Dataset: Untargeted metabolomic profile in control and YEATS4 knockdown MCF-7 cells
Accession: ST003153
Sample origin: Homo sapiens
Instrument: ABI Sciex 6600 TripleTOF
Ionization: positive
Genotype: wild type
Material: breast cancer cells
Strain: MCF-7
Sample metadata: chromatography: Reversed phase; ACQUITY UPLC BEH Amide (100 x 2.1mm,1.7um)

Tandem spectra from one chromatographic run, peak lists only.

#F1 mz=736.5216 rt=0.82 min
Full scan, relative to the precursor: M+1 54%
strong (>30%): 595.493 730.568
medium (5-30%): 184.079 311.264 736.524

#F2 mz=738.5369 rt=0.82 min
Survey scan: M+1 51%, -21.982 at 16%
strong (>30%): 597.515
medium (5-30%): 595.496
weak (<5%): 311.269 738.544

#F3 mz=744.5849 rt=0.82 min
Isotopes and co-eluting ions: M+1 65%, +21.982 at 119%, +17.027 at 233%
strong (>30%): 184.079 744.586
medium (5-30%): 597.504 603.559

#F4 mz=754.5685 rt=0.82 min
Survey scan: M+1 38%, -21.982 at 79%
strong (>30%): 184.079 754.575
medium (5-30%): 746.597

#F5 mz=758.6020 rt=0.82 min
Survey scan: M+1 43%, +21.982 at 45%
strong (>30%): 184.079 758.603

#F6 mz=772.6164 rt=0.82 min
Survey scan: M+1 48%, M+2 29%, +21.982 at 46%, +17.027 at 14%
strong (>30%): 184.079 772.614
weak (<5%): 770.611

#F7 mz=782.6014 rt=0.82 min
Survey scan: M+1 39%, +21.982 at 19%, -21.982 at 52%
strong (>30%): 184.079 782.603
weak (<5%): 772.614

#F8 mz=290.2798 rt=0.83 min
strong (>30%): 242.259 290.284
medium (5-30%): 56.051 57.073 58.069 71.087 74.062 86.062 88.075 102.097 118.087 122.084 228.235 272.274

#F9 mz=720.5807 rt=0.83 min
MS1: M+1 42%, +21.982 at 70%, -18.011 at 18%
strong (>30%): 184.081 720.581
medium (5-30%): 575.522 716.565

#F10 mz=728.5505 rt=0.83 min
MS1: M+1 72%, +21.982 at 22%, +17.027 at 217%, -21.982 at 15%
strong (>30%): 184.079 728.552
medium (5-30%): 720.589
weak (<5%): 587.526

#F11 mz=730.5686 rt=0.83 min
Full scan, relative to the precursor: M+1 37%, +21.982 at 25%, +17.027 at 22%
strong (>30%): 184.079 730.564

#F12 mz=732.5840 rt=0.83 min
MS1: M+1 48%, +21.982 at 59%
strong (>30%): 184.079 732.586
medium (5-30%): 730.564
